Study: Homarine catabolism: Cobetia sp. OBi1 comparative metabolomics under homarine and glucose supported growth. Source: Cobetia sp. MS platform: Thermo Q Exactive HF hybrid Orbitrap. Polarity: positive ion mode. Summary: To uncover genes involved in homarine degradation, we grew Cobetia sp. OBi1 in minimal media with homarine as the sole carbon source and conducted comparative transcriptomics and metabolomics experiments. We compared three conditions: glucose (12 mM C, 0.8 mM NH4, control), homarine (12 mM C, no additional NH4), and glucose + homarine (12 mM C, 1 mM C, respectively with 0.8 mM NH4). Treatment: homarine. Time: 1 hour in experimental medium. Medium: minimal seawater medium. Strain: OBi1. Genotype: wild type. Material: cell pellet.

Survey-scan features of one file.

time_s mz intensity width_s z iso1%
651 385.020 2.8e4 11 - -
651 144.081 1.6e4 8 - -
651 112.095 1.5e4 12 - -
651 329.280 1.4e4 13 - -
651 109.101 1.2e4 5 - -
652 637.126 7.1e4 9 - -
653 156.065 3.8e4 10 - -
653 441.171 1.9e4 8 - -
653 354.051 1.4e4 6 - -
654 132.077 7.6e4 15 - -
654 502.157 6.8e4 10 1 25
654 341.104 5.9e4 59 - -
654 128.071 3.5e4 14 - -
654 623.153 2.8e4 9 - -
654 164.971 1.9e4 42 - -
654 429.016 1.5e4 7 - -
654 131.162 1.4e4 8 - -
655 98.080 2.3e4 28 - -
655 97.065 1.7e4 55 - -
655 134.096 1.6e4 25 - -
655 215.088 1.4e4 7 - -
655 119.083 1.1e4 8 - -
656 69.045 3.2e4 54 - -
656 94.042 2.2e4 16 - -
656 603.112 2.1e4 7 - -
656 138.066 2.0e4 66 - -
656 136.022 1.9e4 46 - -
656 136.076 1.3e4 9 - -
657 354.099 4.4e4 13 - -
657 156.990 3.5e4 25 - -
657 257.107 2.6e4 11 - -
657 179.064 2.4e4 21 - -
657 79.990 1.4e4 6 - -
658 84.058 8.0e4 82 - -
658 193.002 7.5e4 71 - -
658 127.087 3.8e4 17 - -
658 60.067 3.4e4 14 - -
658 194.997 3.3e4 63 - -
658 254.088 3.3e4 20 - -
658 180.044 3.3e4 6 - -
658 272.143 2.4e4 12 - -
658 103.123 1.4e4 6 - -
659 278.086 5.0e4 15 - -
659 199.180 3.3e4 22 - -
659 227.022 3.3e4 17 - -
659 329.025 2.7e4 8 - -
659 396.395 2.1e4 11 - -
659 124.041 2.1e4 21 - -
660 157.170 2.7e4 39 - -
660 433.051 1.9e4 21 - -
661 117.066 6.7e4 13 - -
661 62.982 4.1e4 20 - -
661 535.129 2.7e4 22 - -
661 114.079 2.6e4 13 - -
661 262.025 2.6e4 15 - -
661 97.992 2.4e4 29 - -
661 61.061 2.1e4 13 - -
661 207.018 7.2e4 69 - -
661 141.066 6.1e4 15 - -
661 197.032 4.8e4 9 - -
661 72.045 4.6e4 13 - -
661 106.053 3.4e4 72 - -
661 65.020 2.0e4 18 - -
662 235.913 8.1e4 252 - -
662 203.040 4.5e4 14 - -
662 186.952 3.3e4 19 - -
662 474.894 3.2e4 13 - -
662 317.145 2.9e4 5 - -
662 136.087 2.9e4 16 - -
662 105.954 2.9e4 23 - -
662 181.997 2.9e4 15 - -
662 552.871 2.4e4 14 - -
662 101.079 1.7e4 7 - -
663 178.986 7.8e4 32 - -
663 227.025 2.6e4 7 - -
663 261.121 2.2e4 19 - -
663 246.243 2.1e4 41 - -
663 214.984 2.0e4 14 - -
663 133.133 1.8e4 6 - -
664 208.064 7.2e4 11 - -
664 158.929 4.8e4 8 - -
664 181.015 4.2e4 52 - -
664 243.047 4.1e4 10 - -
664 158.889 3.7e4 15 - -
664 469.938 2.5e4 9 - -
664 398.994 2.4e4 10 - -
664 278.903 2.4e4 16 - -
664 400.888 2.3e4 14 - -
664 66.034 1.7e4 38 - -
665 139.988 5.2e4 74 - -
665 272.970 4.6e4 19 - -
665 159.226 4.4e4 14 - -
665 343.296 2.0e4 9 - -
665 82.945 1.8e4 9 - -
665 98.080 1.6e4 19 - -
666 313.996 3.6e4 21 - -
666 100.040 3.4e4 18 - -
666 118.123 1.8e4 20 - -
667 61.048 4.3e4 65 - -
667 73.085 1.4e4 6 - -
668 378.059 4.1e4 25 - -
668 399.038 3.6e4 19 - -
668 180.981 2.7e4 11 - -
668 182.165 2.0e4 12 - -
668 123.081 9.9e3 12 - -
669 190.071 5.1e4 18 - -
669 289.187 3.7e4 13 - -
669 664.116 3.4e4 16 - -
669 209.013 3.3e4 23 - -
669 188.948 1.9e4 7 - -
669 79.990 1.6e4 18 - -
669 420.332 1.6e4 17 - -
669 478.865 1.4e4 7 - -
669 492.324 1.3e4 11 - -
670 80.948 5.1e4 14 - -
670 139.051 4.7e4 5 - -
670 189.123 3.8e4 14 - -
670 153.090 3.4e4 9 - -
670 122.071 2.7e4 49 - -
670 140.082 2.5e4 4 - -
670 88.040 2.2e4 14 - -
670 150.014 2.0e4 10 - -
670 124.076 1.3e4 24 - -
670 358.073 9.5e3 7 - -
672 212.053 4.8e4 12 - -
672 141.983 1.7e4 12 - -
672 113.046 1.4e4 17 - -
673 203.053 5.1e4 17 - -
673 128.954 3.1e4 15 - -
673 358.201 8.8e3 11 - -
673 354.051 7.7e3 7 - -
674 379.051 2.6e4 27 - -
674 419.996 2.1e4 14 - -
674 246.145 1.8e4 11 - -
674 123.092 1.3e4 15 - -
674 97.065 1.3e4 15 - -
674 163.075 1.1e4 9 - -
675 269.035 2.7e4 57 - -
675 570.130 2.7e4 10 - -
675 220.082 2.6e4 11 - -
675 182.077 1.3e4 5 - -
675 279.059 1.0e4 8 - -
676 171.084 1.6e4 11 - -
676 236.073 1.3e4 15 - -
676 276.001 1.3e4 10 - -
676 149.103 1.1e4 9 - -
676 108.057 1.0e4 4 - -
676 116.127 1.0e4 10 - -
676 136.076 9.8e3 10 - -
676 120.081 9.5e3 7 - -
677 316.023 6.7e4 10 - -
677 88.051 4.1e4 89 - -
677 506.125 1.5e4 10 - -
677 214.006 1.4e4 10 - -
677 646.174 1.4e4 5 - -
677 194.048 1.3e4 9 - -
677 297.049 1.3e4 15 - -
677 288.290 1.2e4 12 - -
677 497.065 1.1e4 8 - -
677 407.067 8.8e3 6 - -
677 188.056 8.4e3 8 - -
677 190.118 8.0e3 9 - -
678 254.019 6.4e4 11 - -
678 140.057 2.8e4 37 - -
678 385.085 2.5e4 11 - -
678 668.156 2.2e4 6 - -
678 455.065 2.0e4 7 - -
678 592.112 1.2e4 6 - -
678 189.019 1.1e4 10 - -
679 98.985 4.1e4 13 - -
679 393.030 4.0e4 30 - -
679 140.011 3.6e4 13 - -
679 475.084 3.5e4 10 - -
679 250.051 2.7e4 15 - -
679 427.151 2.1e4 11 - -
679 176.961 1.6e4 11 - -
679 161.096 1.4e4 50 - -
679 140.037 1.4e4 15 - -
680 173.021 2.4e4 10 - -
680 398.014 2.4e4 12 - -
680 532.139 2.2e4 12 - -
680 449.133 1.5e4 10 - -
680 175.054 1.4e4 9 - -
680 497.973 1.2e4 11 - -
680 99.092 9.3e3 11 - -
680 407.080 3.7e4 11 - -
680 535.091 1.9e4 14 - -
680 363.116 1.7e4 9 - -
680 136.022 1.7e4 16 - -
680 246.243 1.6e4 122 - -
680 220.133 1.3e4 8 - -
680 104.107 1.2e4 16 - -
680 128.082 1.0e4 48 - -
680 115.050 9.0e3 8 - -
681 239.048 4.5e4 14 - -
681 85.051 1.9e4 21 - -
681 179.064 1.8e4 24 - -
681 385.098 1.7e4 7 - -
681 154.100 1.4e4 13 - -
681 242.223 1.4e4 49 - -
